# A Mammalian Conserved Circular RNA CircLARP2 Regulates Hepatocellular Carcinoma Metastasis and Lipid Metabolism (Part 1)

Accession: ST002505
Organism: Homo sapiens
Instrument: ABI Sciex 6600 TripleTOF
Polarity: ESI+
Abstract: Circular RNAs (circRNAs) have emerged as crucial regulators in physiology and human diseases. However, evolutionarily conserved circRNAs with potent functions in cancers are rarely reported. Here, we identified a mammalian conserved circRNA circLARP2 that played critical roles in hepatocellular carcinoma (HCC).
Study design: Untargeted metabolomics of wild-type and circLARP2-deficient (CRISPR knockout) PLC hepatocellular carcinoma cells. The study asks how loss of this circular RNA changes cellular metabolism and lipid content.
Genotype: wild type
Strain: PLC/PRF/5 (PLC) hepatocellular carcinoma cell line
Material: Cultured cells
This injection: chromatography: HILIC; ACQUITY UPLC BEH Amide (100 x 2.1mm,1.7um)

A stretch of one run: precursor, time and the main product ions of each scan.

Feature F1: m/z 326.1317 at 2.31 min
>40%: 89.0574; 133.0842; 280.1370. 10-40%: 45.0275; 59.0493; 238.1070.

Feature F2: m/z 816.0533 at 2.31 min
>40%: 184.0703. 10-40%: 756.4839; 756.5109; 757.5201. <10%: 86.0934; 87.1003; 124.9984; 146.9731; 185.0630; 185.0745; 550.3264; 755.4562; 756.5535; 757.5394.

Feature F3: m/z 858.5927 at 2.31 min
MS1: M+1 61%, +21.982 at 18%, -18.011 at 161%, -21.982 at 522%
>40%: 184.0684; 799.4647; 799.4846; 799.5283; 816.5887. 10-40%: 675.5121; 713.4740; 756.5380; 757.5394; 815.6092; 815.6653; 816.5605; 816.6208; 855.9261.

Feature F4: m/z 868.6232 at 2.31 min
>40%: 184.0741; 809.5286; 810.6165; 860.5739; 860.6027. 10-40%: 262.0602; 767.5781; 783.5484; 809.4566; 809.5486; 860.4872.

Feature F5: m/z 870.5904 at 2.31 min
>40%: 788.5361; 811.4409; 812.5981; 812.6662. 10-40%: 86.0960; 184.0608; 184.0798; 687.4489; 812.5300; 868.6932.

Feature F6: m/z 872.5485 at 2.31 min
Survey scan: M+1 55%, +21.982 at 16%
>40%: 813.4515; 813.4675; 813.4956; 813.5317. 10-40%: 86.0921; 812.4779; 812.5099; 813.4155; 813.5477; 813.5798; 814.6383; 855.4739; 870.5082; 870.5953.

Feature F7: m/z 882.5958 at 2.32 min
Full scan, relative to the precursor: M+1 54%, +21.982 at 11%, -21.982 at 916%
>40%: 882.5899. 10-40%: 184.0703; 823.4940. <10%: 699.5347; 823.5101; 823.5342.

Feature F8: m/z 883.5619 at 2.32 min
>40%: 184.0722; 782.5536; 798.4796; 823.4980; 824.5225.

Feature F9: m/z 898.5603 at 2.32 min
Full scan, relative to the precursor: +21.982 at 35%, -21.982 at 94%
>40%: 839.5075; 898.5671. 10-40%: 816.5485; 816.5767; 839.4587.

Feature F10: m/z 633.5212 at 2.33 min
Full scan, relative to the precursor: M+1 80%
>40%: 69.0275; 95.0838; 97.0616; 133.0924; 135.1167; 185.1262; 305.3009.

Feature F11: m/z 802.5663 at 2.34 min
>40%: 184.0761; 802.5752. 10-40%: 185.0746; 743.4312; 743.4772. <10%: 81.0683; 86.0921; 186.0719; 186.0854; 198.0907; 385.2605; 413.2845; 418.2990; 522.3578; 619.4728; 722.5301; 743.4005; 743.4542; 743.5040; 743.5270; 744.5466; 744.5734; 744.5887; 744.6156; 755.5145; 784.5444; 784.5876.

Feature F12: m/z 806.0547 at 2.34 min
>40%: 184.0704. <10%: 86.0947; 804.5350.
